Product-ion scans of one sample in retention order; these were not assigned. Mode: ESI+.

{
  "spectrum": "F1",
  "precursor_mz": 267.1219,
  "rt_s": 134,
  "peakList": {"267.1254": 100.00, "224.0727": 25.88, "185.0768": 23.05, "107.0733": 21.63, "216.9720": 21.63, "167.1068": 19.51, "227.0980": 18.80, "253.0874": 18.44, "209.0783": 18.09, "241.0396": 17.37, "265.1048": 16.31, "161.0295": 15.60, "249.0760": 15.25, "261.0597": 14.54}
}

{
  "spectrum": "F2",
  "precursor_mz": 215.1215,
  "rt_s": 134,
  "peakList": {"215.1236": 100.00, "195.1067": 13.33, "136.0866": 12.84, "101.0649": 12.10, "169.0954": 12.10, "105.0295": 11.11, "197.1257": 11.11, "199.1230": 11.11, "197.1470": 10.86, "179.0701": 10.37, "197.0796": 10.13, "198.1497": 10.13, "139.0739": 9.14, "164.0788": 8.15}
}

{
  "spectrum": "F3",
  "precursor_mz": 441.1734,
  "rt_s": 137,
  "peakList": {"441.1722": 100.00, "233.0779": 23.97, "279.1107": 5.51, "215.1239": 4.91, "305.0959": 4.91, "233.0532": 4.85, "261.1138": 4.25, "188.9811": 3.78, "281.1145": 3.78, "185.0242": 3.72, "259.0460": 3.52, "263.0765": 3.39, "259.0760": 3.32, "201.0092": 3.25}
}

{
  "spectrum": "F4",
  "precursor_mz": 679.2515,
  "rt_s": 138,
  "peakList": {"365.1327": 100.00, "337.1037": 73.00, "366.1383": 24.15, "338.1114": 15.05, "366.0995": 7.38, "367.1384": 6.05, "366.0528": 5.89, "337.0287": 4.17, "367.0984": 2.99, "283.0710": 2.16, "338.0549": 2.16, "367.2078": 2.04}
}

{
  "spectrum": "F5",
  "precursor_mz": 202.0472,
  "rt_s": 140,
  "peakList": {"202.0482": 100.00, "105.0352": 18.98, "183.1339": 15.05, "187.0497": 12.11, "168.0688": 9.33, "121.1019": 8.51, "164.9240": 8.51, "175.0903": 8.51, "157.1276": 8.02, "139.0721": 6.71, "179.0411": 6.71, "167.0930": 6.38}
}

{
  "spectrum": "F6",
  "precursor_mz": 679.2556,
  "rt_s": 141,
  "peakList": {"365.1330": 100.00, "337.1033": 46.75, "366.1346": 21.04, "338.1093": 10.17, "367.1423": 4.73, "243.0892": 2.92, "336.1453": 2.49}
}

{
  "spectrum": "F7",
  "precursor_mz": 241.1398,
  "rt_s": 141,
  "peakList": {"241.1416": 100.00, "181.0520": 12.08, "163.1077": 10.86, "163.0710": 10.25, "196.0794": 10.25, "164.0792": 9.89, "116.9750": 9.16, "123.1198": 8.79, "135.0758": 8.67, "201.1872": 8.67, "223.1244": 7.93, "220.0710": 7.81, "180.9919": 7.57, "180.0696": 7.32}
}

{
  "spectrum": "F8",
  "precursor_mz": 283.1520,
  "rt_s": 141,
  "peakList": {"265.2552": 100.00, "125.1034": 90.97, "149.1326": 90.01, "265.1392": 90.01, "277.0273": 88.97, "266.2287": 79.98, "95.0832": 78.98, "281.1145": 76.98, "97.0581": 75.98, "199.1464": 72.98, "267.1451": 70.98, "129.0865": 65.99, "157.0992": 64.99, "199.1798": 62.99}
}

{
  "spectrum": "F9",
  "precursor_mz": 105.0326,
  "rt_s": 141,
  "peakList": {"105.0348": 100.00, "105.0629": 22.42, "104.7809": 17.27}
}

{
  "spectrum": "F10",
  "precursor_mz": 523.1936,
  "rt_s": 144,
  "peakList": {"337.1019": 100.00, "338.1075": 64.45, "283.1410": 12.87, "238.0779": 10.88, "265.1154": 9.81, "238.9813": 9.68, "366.1208": 9.28, "338.0154": 9.02, "261.1115": 8.75, "523.1956": 8.75, "255.0475": 8.62, "282.0966": 8.62, "319.9051": 8.49, "288.1130": 8.09}
}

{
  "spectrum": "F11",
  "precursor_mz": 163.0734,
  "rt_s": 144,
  "peakList": {"163.0697": 100.00, "105.0358": 68.12, "139.0397": 20.00}
}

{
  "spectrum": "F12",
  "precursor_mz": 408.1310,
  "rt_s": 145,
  "peakList": {"408.1328": 100.00, "268.0787": 66.27, "349.1768": 38.12, "250.0693": 33.13, "124.0383": 32.54, "124.0187": 27.56, "219.0752": 23.16, "111.0407": 21.41, "106.0301": 18.48, "202.0545": 17.01, "227.1666": 17.01, "91.0578": 16.13, "247.0900": 16.13, "275.0551": 16.13}
}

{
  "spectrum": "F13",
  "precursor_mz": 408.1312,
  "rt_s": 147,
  "peakList": {"408.1316": 100.00, "250.0656": 37.15, "181.0908": 36.72, "227.1320": 35.40, "142.0361": 33.19, "105.0272": 32.73, "251.0929": 32.30, "97.1026": 30.08, "151.0658": 28.76, "350.1916": 28.76, "285.0627": 27.42, "211.1087": 26.55, "223.1055": 26.10, "371.1166": 25.66}
}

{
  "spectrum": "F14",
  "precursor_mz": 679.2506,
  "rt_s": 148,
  "peakList": {"365.1317": 100.00, "337.1017": 70.36, "366.1367": 24.83, "338.1081": 9.09, "337.0230": 5.11, "366.0787": 4.42, "365.0172": 3.31, "367.1396": 3.16, "677.2177": 2.78, "339.1077": 2.46, "367.0881": 2.11}
}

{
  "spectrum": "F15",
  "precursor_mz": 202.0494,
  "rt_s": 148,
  "peakList": {"202.0477": 100.00, "97.0630": 16.31, "165.0959": 16.03, "95.0842": 15.49, "134.9967": 15.22, "180.7993": 13.32, "183.0983": 12.50, "183.0714": 11.14, "96.9000": 4.08, "141.0925": 2.99}
}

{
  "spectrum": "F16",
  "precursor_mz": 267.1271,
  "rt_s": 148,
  "peakList": {"249.1114": 100.00, "265.1284": 31.91, "111.0784": 24.85, "205.0778": 22.03, "187.0169": 20.62, "209.0013": 18.64, "173.0818": 18.36, "209.1194": 17.52, "95.0688": 16.66, "95.0865": 15.82, "265.1575": 15.26, "112.0757": 14.40, "181.0847": 13.56, "227.0575": 13.56}
}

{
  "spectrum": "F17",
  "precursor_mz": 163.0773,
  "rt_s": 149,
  "peakList": {"163.0757": 100.00, "105.0330": 55.32, "106.0394": 22.56, "105.1180": 11.49, "130.0146": 7.45}
}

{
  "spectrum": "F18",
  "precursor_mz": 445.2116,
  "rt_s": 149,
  "peakList": {"265.1404": 100.00, "247.1301": 24.38, "233.0758": 16.27, "266.1378": 15.26, "193.0515": 8.03, "233.0448": 6.01, "229.1217": 5.47, "95.0852": 5.13, "175.0772": 5.06, "209.0892": 4.79, "149.0527": 4.59, "285.1272": 4.59, "264.9146": 4.52, "265.0632": 4.39}
}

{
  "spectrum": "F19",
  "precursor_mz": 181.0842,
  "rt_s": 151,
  "peakList": {"181.0830": 100.00, "126.0375": 9.73, "113.9586": 9.31, "159.9701": 7.34, "171.0525": 7.20, "121.0918": 7.05, "149.0701": 6.77, "159.0683": 6.35, "135.0543": 6.06, "161.9716": 1.55}
}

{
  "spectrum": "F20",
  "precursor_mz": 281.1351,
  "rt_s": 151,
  "peakList": {"281.1392": 100.00, "265.2551": 38.11, "265.1393": 28.81, "263.2375": 19.35, "279.1115": 17.41, "97.0971": 15.09, "122.1010": 14.50, "179.1092": 14.50, "106.0370": 13.15, "250.1463": 11.22, "213.1831": 11.02, "165.1622": 10.83, "277.2236": 10.83, "238.1440": 9.48}
}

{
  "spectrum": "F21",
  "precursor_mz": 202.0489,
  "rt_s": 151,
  "peakList": {"202.0489": 100.00, "147.0942": 12.68, "151.1420": 10.69, "141.0862": 10.02, "184.0399": 9.85, "184.1085": 6.84, "165.0834": 5.84}
}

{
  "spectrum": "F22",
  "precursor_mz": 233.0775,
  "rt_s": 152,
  "peakList": {"233.0784": 100.00, "215.0133": 4.22, "215.1045": 2.52, "216.1542": 2.04, "163.0550": 1.95, "132.1255": 1.28, "131.1466": 0.81, "173.1160": 0.76}
}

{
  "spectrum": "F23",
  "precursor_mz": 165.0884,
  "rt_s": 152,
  "peakList": {"165.0848": 100.00, "143.9944": 19.49, "121.1014": 17.80, "147.0401": 16.38, "162.9998": 12.99, "162.0145": 11.87}
}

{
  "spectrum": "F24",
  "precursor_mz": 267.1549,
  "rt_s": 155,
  "peakList": {"267.1533": 100.00, "231.1242": 12.22, "249.1395": 11.36, "213.0971": 10.29, "111.1018": 10.08, "110.0552": 9.22, "203.1101": 7.18, "85.9009": 6.00, "214.1082": 5.79, "181.0912": 5.68, "175.0995": 5.57, "94.0678": 5.04, "221.0566": 5.04, "167.0953": 4.61}
}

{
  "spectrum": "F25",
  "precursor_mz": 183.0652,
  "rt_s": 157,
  "peakList": {"183.0620": 100.00, "155.0678": 28.20, "95.0503": 25.88, "123.0421": 24.05, "140.0468": 7.64, "155.0400": 6.30, "165.0913": 5.77, "173.0809": 5.68, "140.0291": 4.87, "125.0256": 3.75, "159.9679": 3.58, "137.0798": 3.35, "166.0862": 3.13, "177.9761": 3.00}
}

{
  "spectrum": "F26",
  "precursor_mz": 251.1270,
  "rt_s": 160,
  "peakList": {"251.1279": 100.00, "161.0939": 44.52, "235.2113": 33.22, "217.0802": 26.86, "187.0539": 24.73, "201.0277": 20.49, "235.1259": 20.49, "215.1221": 20.14, "233.0738": 19.08, "167.0806": 18.38, "211.0601": 18.03, "247.0828": 17.31, "249.1234": 17.31, "211.0869": 15.90}
}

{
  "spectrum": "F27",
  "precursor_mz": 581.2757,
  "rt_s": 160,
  "peakList": {"267.1559": 100.00, "337.1037": 81.10, "268.1643": 15.62, "338.1152": 11.49, "338.0959": 10.08, "265.1463": 9.69, "249.1191": 5.37, "266.1493": 5.09, "265.0820": 4.95, "339.1772": 4.17, "579.1732": 3.85, "266.1151": 3.57, "339.1179": 3.54, "165.0579": 3.36}
}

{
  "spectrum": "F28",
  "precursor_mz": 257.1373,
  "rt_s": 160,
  "peakList": {"257.1380": 100.00, "91.0546": 26.83, "182.0552": 26.83, "147.1225": 26.49, "209.1091": 21.95, "181.0944": 20.21, "109.1045": 19.51, "240.1588": 19.17, "235.0318": 18.81, "125.0981": 18.47, "225.0738": 17.77, "179.1082": 15.33, "238.1072": 15.33, "150.1034": 14.98}
}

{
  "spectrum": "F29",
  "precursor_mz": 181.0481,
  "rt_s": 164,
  "peakList": {"181.0487": 100.00, "163.0684": 10.55, "159.9692": 10.11, "98.0359": 7.45, "110.0411": 6.77, "159.0755": 6.11, "125.0521": 5.55, "106.0322": 5.00, "136.0737": 4.89, "159.9402": 4.56, "171.0582": 4.22, "170.0026": 2.89, "97.0238": 1.33}
}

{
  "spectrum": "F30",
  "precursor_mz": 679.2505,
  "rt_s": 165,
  "peakList": {"365.1354": 100.00, "337.1004": 41.55, "366.1393": 19.93, "338.1086": 8.69, "337.0487": 7.35, "367.1399": 4.41, "338.0752": 3.92, "339.1237": 2.97, "267.1438": 2.48, "495.1721": 2.22, "288.1032": 2.16, "167.0721": 2.12, "335.0624": 2.09}
}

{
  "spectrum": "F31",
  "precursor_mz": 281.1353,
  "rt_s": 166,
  "peakList": {"281.1341": 100.00, "123.0423": 48.00, "179.1119": 11.47, "207.0945": 11.18, "125.0909": 10.43, "185.0749": 10.28, "214.9967": 9.39, "109.0991": 9.24, "151.0695": 9.09, "205.1915": 8.80, "208.1419": 8.50, "126.0540": 8.34, "149.0829": 8.34, "265.1145": 8.05}
}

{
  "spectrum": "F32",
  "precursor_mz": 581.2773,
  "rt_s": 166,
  "peakList": {"337.1057": 100.00, "267.1563": 93.51, "265.1039": 25.93, "265.1380": 23.79, "338.1066": 18.42, "579.1583": 14.07, "268.1637": 12.18, "365.1298": 9.66, "266.1027": 5.05, "323.1426": 5.05, "182.0477": 4.86, "281.1346": 4.79, "249.1321": 4.67, "266.1467": 4.48}
}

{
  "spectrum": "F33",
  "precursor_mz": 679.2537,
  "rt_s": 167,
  "peakList": {"365.1331": 100.00, "337.1041": 45.12, "366.1402": 16.88, "338.1077": 15.32, "367.1444": 4.91, "337.0546": 4.46, "365.0458": 3.49, "339.1337": 2.38, "243.0958": 2.08}
}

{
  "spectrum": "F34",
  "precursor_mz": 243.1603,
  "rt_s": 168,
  "peakList": {"143.1023": 100.00, "136.0770": 64.31, "207.0931": 59.77, "125.0903": 55.83, "207.1412": 48.70, "185.1197": 48.06, "221.0405": 46.11, "151.0726": 45.46, "227.0733": 41.57, "225.1131": 38.96, "225.1436": 37.01, "179.1046": 32.48, "133.0301": 31.83, "162.1214": 27.27}
}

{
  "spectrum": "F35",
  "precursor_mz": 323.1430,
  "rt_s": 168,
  "peakList": {"323.1415": 100.00, "321.1263": 19.48, "321.1739": 16.38, "282.0774": 13.62, "117.0947": 13.10, "307.1619": 12.59, "237.1014": 11.38, "181.0444": 11.21, "261.1176": 10.69, "181.0930": 10.00, "125.0582": 9.66, "191.7818": 9.66, "305.1352": 9.14, "125.0926": 8.80}
}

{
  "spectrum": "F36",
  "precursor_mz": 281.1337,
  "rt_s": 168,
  "peakList": {"281.1336": 100.00, "112.0893": 40.77, "123.0435": 32.81, "279.1394": 24.22, "265.1404": 23.28, "263.1536": 14.22, "149.0049": 12.82, "279.1097": 12.50, "207.0913": 12.03, "207.0230": 11.88, "167.0711": 11.72, "95.0904": 9.84, "133.0400": 9.84, "181.0671": 9.69}
}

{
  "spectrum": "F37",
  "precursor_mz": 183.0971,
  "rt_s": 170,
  "peakList": {"183.0984": 100.00, "165.0858": 48.91, "129.9715": 28.63, "159.9621": 28.27, "111.0793": 24.65, "167.1145": 23.55, "173.1190": 21.37, "155.0734": 19.57, "97.9702": 18.48, "159.9131": 18.12, "165.0501": 14.86, "168.1709": 6.16}
}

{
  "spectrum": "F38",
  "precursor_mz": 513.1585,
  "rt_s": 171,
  "peakList": {"181.0473": 100.00, "343.0846": 15.16, "267.1611": 13.82, "325.0873": 11.07, "182.0422": 9.12, "268.1648": 7.71, "241.0714": 6.17, "344.1144": 5.97, "261.0746": 5.50, "111.0447": 4.83, "243.1608": 4.83, "122.0963": 4.76, "253.1476": 4.76, "251.1293": 4.69}
}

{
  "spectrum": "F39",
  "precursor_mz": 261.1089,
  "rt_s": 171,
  "peakList": {"261.1053": 100.00, "245.1370": 17.25, "207.1377": 8.36, "225.1469": 7.62, "155.1017": 6.98, "227.1066": 6.67, "173.1198": 6.14, "125.0908": 5.82, "233.0836": 5.82, "176.9616": 5.71, "243.1187": 5.40, "179.0972": 4.87, "189.0785": 4.87, "245.1133": 4.55}
}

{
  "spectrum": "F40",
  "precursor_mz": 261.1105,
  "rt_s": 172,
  "peakList": {"227.1665": 100.00, "227.1284": 54.24, "209.1537": 40.41, "245.1364": 35.76, "189.1120": 19.28, "191.1242": 15.29, "237.0326": 14.90, "191.1403": 12.50, "259.1965": 9.71, "128.1194": 8.78, "137.0547": 8.64, "143.1081": 8.64, "219.0194": 8.64, "228.1681": 8.38}
}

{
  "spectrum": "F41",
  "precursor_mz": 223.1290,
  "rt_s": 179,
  "peakList": {"161.1373": 100.00, "147.0590": 46.42, "96.0494": 44.82, "189.0859": 42.42, "111.0706": 41.61, "205.1302": 36.81, "207.1073": 34.40, "189.1295": 27.22, "207.1297": 17.61}
}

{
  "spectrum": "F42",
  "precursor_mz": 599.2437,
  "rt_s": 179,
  "peakList": {"337.1095": 100.00, "338.1155": 36.21, "285.1317": 35.13, "283.1436": 30.81, "286.1361": 27.56, "343.0909": 26.22, "234.0783": 25.68, "307.1111": 25.42, "337.0555": 22.97, "162.0707": 20.28, "249.1115": 20.00, "313.1013": 19.46, "325.1477": 17.57, "181.0493": 17.30}
}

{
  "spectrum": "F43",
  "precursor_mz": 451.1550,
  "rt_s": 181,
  "peakList": {"451.1558": 100.00, "233.0685": 17.70, "253.0750": 13.32, "277.1112": 11.05, "416.1320": 10.91, "169.0886": 10.63, "185.0772": 10.48, "272.0928": 10.48, "109.0549": 9.91, "211.0895": 9.35, "209.0801": 9.06, "181.0453": 8.92, "184.2093": 8.92, "151.0435": 8.36}
}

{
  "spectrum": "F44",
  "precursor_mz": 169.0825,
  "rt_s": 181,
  "peakList": {"169.0834": 100.00, "81.0696": 10.12, "111.0445": 10.12, "122.0958": 8.92, "97.9717": 8.06, "141.0605": 7.72, "123.0841": 7.55, "153.0912": 5.83, "111.0836": 4.46}
}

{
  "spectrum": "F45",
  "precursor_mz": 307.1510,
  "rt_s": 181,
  "peakList": {"307.1534": 100.00, "305.1310": 8.12, "289.1629": 3.00, "99.0408": 2.71, "295.0500": 2.71, "181.0600": 2.66, "266.1212": 2.37, "290.2058": 2.37, "305.0558": 2.37, "305.1983": 2.37, "180.1331": 2.22, "210.0004": 2.22, "173.0990": 2.18, "289.1308": 2.13}
}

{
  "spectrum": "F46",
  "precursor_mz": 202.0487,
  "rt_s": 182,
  "peakList": {"202.0495": 100.00, "185.0505": 18.53, "145.0564": 10.18, "141.0925": 9.78, "178.9936": 9.78}
}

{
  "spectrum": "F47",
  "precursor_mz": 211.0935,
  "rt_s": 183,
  "peakList": {"211.0934": 100.00, "149.0602": 10.11, "178.0564": 2.24, "178.0185": 2.22, "164.1138": 1.58, "195.0998": 1.41, "135.1099": 1.37, "190.0515": 1.37, "91.0578": 1.32, "105.0282": 1.26, "175.0133": 1.17, "193.1171": 1.11, "97.0946": 1.07, "156.0369": 1.05}
}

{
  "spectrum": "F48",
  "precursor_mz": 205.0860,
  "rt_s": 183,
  "peakList": {"189.1080": 100.00, "173.0551": 52.64, "205.0821": 51.71, "171.0964": 22.16, "145.0630": 21.97, "117.0672": 14.21, "169.0516": 11.74, "125.0932": 10.04, "192.0745": 8.90, "190.0728": 7.76, "135.0992": 7.57, "131.0759": 7.01, "173.0125": 7.01, "174.0593": 7.01}
}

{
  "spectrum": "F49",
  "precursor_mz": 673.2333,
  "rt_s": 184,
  "peakList": {"181.0475": 100.00, "343.1009": 37.57, "182.0522": 23.75, "199.0608": 18.19, "325.0966": 11.30, "185.0861": 11.14, "295.1226": 8.69, "181.0155": 8.58, "487.2133": 7.92, "361.1169": 5.73, "153.0619": 5.62, "251.0982": 5.62, "277.1070": 5.62, "197.0787": 5.52}
}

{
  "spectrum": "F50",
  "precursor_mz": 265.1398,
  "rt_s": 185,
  "peakList": {"265.1414": 100.00, "249.1563": 6.07, "209.1196": 5.25, "173.0590": 4.53, "189.0927": 3.45, "231.1317": 3.19, "196.1006": 3.00, "247.1000": 2.85, "97.0645": 2.81, "161.0993": 2.77, "263.1176": 2.77, "233.0614": 2.59, "123.0791": 2.47, "227.1105": 2.47}
}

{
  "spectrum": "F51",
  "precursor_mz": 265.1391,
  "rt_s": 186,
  "peakList": {"265.1396": 100.00, "173.0559": 6.17, "205.0836": 3.35, "205.0713": 3.29, "99.0391": 2.91, "249.0886": 2.04, "217.0874": 1.98, "190.0605": 1.84, "224.1099": 1.61, "249.1106": 1.51, "249.1452": 1.47, "191.1049": 1.35, "177.1121": 1.21, "167.1059": 1.19}
}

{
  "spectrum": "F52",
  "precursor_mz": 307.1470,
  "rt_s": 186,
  "peakList": {"307.1496": 100.00, "305.1349": 2.96, "155.1030": 2.81, "187.0537": 2.81, "127.0356": 2.69, "233.1252": 2.69, "99.0833": 2.58, "109.0633": 1.91, "187.1012": 1.87, "157.0141": 1.83, "255.0325": 1.80, "289.1475": 1.72, "181.0265": 1.68, "234.1545": 1.61}
}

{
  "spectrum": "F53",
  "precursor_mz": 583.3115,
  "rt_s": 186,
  "peakList": {"395.2023": 100.00, "267.1505": 63.62, "337.1041": 59.72, "265.1407": 34.84, "338.1201": 23.38, "266.1403": 20.54, "323.1437": 17.00, "395.1400": 15.70, "307.1493": 15.59, "337.0530": 14.05, "396.2021": 12.40, "309.1641": 11.57, "268.1442": 10.74, "251.0017": 9.56}
}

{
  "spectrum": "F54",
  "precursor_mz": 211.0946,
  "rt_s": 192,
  "peakList": {"149.0583": 100.00, "105.0310": 38.70, "95.0869": 22.60, "175.1384": 17.79, "111.0854": 17.36, "99.0396": 17.15, "120.0919": 16.74, "192.1048": 12.34, "109.0557": 12.13, "178.9971": 11.93, "177.0584": 11.30, "109.0944": 11.09, "149.0129": 10.67, "193.1421": 10.25}
}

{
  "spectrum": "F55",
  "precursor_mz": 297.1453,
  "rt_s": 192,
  "peakList": {"133.0676": 100.00, "107.0485": 67.87, "297.1443": 61.52, "191.1036": 53.03, "177.0915": 21.79, "108.0589": 16.24, "295.1639": 15.14, "134.0617": 14.16, "195.1298": 11.77, "103.0359": 9.69, "211.1284": 8.83, "239.1004": 8.17, "275.0606": 8.17, "260.1646": 7.62}
}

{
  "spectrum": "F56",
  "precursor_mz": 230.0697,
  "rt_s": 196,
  "peakList": {"105.0340": 100.00, "215.0221": 64.31, "197.0128": 55.47, "150.0623": 47.61, "149.0598": 38.53, "160.9804": 16.16, "207.0488": 16.05, "179.0016": 13.54, "212.0973": 12.34, "196.9836": 11.46, "99.0259": 10.81, "225.0705": 10.48, "216.0240": 9.83, "214.9850": 8.51}
}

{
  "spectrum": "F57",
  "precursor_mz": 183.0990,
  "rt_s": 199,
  "peakList": {"183.1014": 100.00, "165.1311": 13.34, "165.0937": 11.77, "119.0854": 11.30, "93.0655": 10.83, "125.0567": 10.36, "147.0410": 9.89, "123.0894": 8.95, "147.0906": 8.48, "113.9600": 8.16, "137.1321": 8.01, "159.9647": 5.34, "161.1037": 4.71, "170.0518": 2.83}
}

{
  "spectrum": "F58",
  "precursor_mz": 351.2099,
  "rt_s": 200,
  "peakList": {"351.2130": 100.00, "349.1474": 10.17, "293.1710": 5.20, "349.1777": 4.26, "293.1392": 4.03, "112.0916": 3.66, "178.0379": 3.52, "349.2091": 3.14, "314.1926": 3.09, "333.1882": 3.09, "267.0858": 3.00, "184.0883": 2.86, "284.1459": 2.72, "167.0742": 2.62}
}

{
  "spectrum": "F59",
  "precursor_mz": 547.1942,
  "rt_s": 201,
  "peakList": {"337.1052": 100.00, "338.1077": 24.95, "233.0800": 18.74, "335.1861": 6.73, "234.0850": 2.22}
}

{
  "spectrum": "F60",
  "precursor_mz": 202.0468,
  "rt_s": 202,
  "peakList": {"202.0494": 100.00, "139.1085": 12.82, "183.1031": 7.87, "141.0945": 7.36, "161.0535": 7.36, "105.0289": 6.85, "87.0238": 5.33, "155.1089": 1.52}
}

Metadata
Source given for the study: environmental samples
MS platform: maXis
Sample: method: reverse phase C18, positive ESI, maXis II; setting: temperate forest facility; treatment: cadaver decomposition; material: soil swab near human cadaver
Project: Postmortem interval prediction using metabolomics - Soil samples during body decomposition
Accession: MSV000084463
